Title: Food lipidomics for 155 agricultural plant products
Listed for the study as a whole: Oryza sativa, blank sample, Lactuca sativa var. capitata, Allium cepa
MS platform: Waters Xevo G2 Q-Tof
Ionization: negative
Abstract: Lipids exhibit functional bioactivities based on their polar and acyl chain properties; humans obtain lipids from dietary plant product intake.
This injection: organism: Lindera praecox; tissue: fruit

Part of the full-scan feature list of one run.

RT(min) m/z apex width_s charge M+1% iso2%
0.05 197.8070 6.1e2 1 - - -
0.05 303.9430 2.1e2 3 - - -
0.06 322.7136 3.8e2 2 - - -
0.06 206.9707 3.5e2 3 - - -
0.06 318.7158 2.7e2 1 - - -
0.07 195.8057 5.3e2 2 - - -
0.07 121.0395 2.2e2 2 - - -
0.07 125.8699 3.6e2 1 - - -
0.08 298.9920 2.7e2 1 - - -
0.08 363.9470 5.3e2 1 - - -
0.08 341.0468 1.6e2 5 - - -
0.09 210.9485 3.5e2 3 - - -
0.10 263.8898 2.6e2 2 - - -
0.10 168.8865 2.5e2 1 - - -
0.10 182.8349 1.6e2 2 - - -
0.11 243.8956 1.9e2 2 - - -
0.11 189.8588 2.9e2 2 - - -
0.11 144.8798 2.8e2 1 - - -
0.11 210.9543 2.2e2 2 - - -
0.12 142.8788 4.8e2 2 - - -
0.12 257.8142 2.2e2 2 - - -
0.12 125.8712 2.6e2 3 - - -
0.13 137.0074 2.4e2 2 - - -
0.13 195.8076 4.0e2 2 - - -
0.13 297.8712 3.1e2 2 - - -
0.14 160.8440 1.9e2 3 - - -
0.14 187.8627 3.0e2 2 - - -
0.14 178.9738 2.3e2 3 - - -
0.15 199.8070 2.3e2 2 - - -
0.15 221.8415 6.2e2 6 - - -
0.16 162.8409 4.6e2 1 - - -
0.16 322.7121 2.9e2 2 - - -
0.16 252.9952 2.2e2 2 - - -
0.17 121.0438 2.1e2 2 - - -
0.17 160.8396 2.8e2 2 - - -
0.17 148.0528 2.1e2 2 - - -
0.18 320.7105 3.1e2 1 - - -
0.18 141.8660 1.8e2 5 - - -
0.19 134.8636 2.4e2 5 - - -
0.19 109.0387 4.6e2 2 - - -
0.20 197.8056 4.4e2 4 - - -
0.22 701.2283 7.1e2 8 - - -
0.24 724.1699 5.7e2 8 - - -
0.24 143.0364 2.6e2 12 - - -
0.27 591.1505 4.7e2 9 - - -
0.27 167.0273 4.6e2 5 - - -
0.27 151.0366 4.4e2 7 - - -
0.31 135.0296 7.0e2 7 - - -
0.31 149.0226 6.9e2 8 - - -
0.31 193.0277 5.4e2 7 - - -
0.35 172.0964 6.8e2 9 - - -
0.40 273.0871 5.7e2 5 - - -
0.42 102.9476 6.0e2 3 - - -
0.42 180.9231 3.0e2 2 - - -
0.42 134.9877 1.9e2 2 - - -
0.42 597.3054 1.8e2 5 - - -
0.42 132.8674 4.8e2 3 - - -
0.42 206.9740 4.7e2 6 - - -
0.42 182.9210 1.9e2 2 - - -
0.42 123.0551 1.7e2 5 - - -
0.42 445.2429 3.9e2 2 - - -
0.42 329.2366 1.5e2 3 - - -
0.43 134.8644 4.6e2 3 - - -
0.43 272.0623 3.1e2 1 - - -
0.44 361.1870 6.9e2 2 - - -
0.44 424.1577 3.6e2 6 - - -
0.44 863.2011 2.1e2 2 - - -
0.44 349.1247 2.1e2 2 - - -
0.45 210.9434 4.7e2 2 - - -
0.45 273.0887 4.0e2 2 - - -
0.45 144.8804 2.1e2 2 - - -
0.45 192.0581 2.0e2 2 - - -
0.46 178.9786 3.7e2 3 - - -
0.46 216.8025 3.5e2 2 - - -
0.46 220.8038 4.0e2 2 - - -
0.46 219.8060 3.0e2 2 - - -
0.47 158.9753 2.8e2 2 - - -
0.48 322.2042 5.2e2 3 - - -
0.48 142.8817 2.5e2 2 - - -
0.48 217.8088 3.4e2 5 - - -
0.48 269.1734 2.3e2 3 - - -
0.49 510.2537 4.2e2 3 - - -
0.49 158.9722 2.7e2 2 - - -
0.49 221.8467 2.5e2 2 - - -
0.49 215.8131 1.5e2 2 - - -
0.50 222.7970 2.6e2 2 - - -
0.50 107.0239 2.4e2 5 - - -
0.50 133.0416 2.7e2 2 - - -
0.51 178.9793 3.8e2 1 - - -
0.51 353.0879 5.2e2 2 - - -
0.51 676.2616 4.7e2 2 - - -
0.51 861.1623 2.8e2 4 - - -
0.51 351.0687 2.0e2 4 - - -
0.52 614.2725 4.1e2 3 - - -
0.52 337.0946 1.8e2 1 - - -
0.52 218.8094 4.9e2 2 - - -
0.52 210.9441 3.3e2 3 - - -
0.53 407.1681 3.2e2 4 - - -
0.53 452.2432 3.2e2 2 - - -
0.53 220.8129 2.6e2 3 - - -
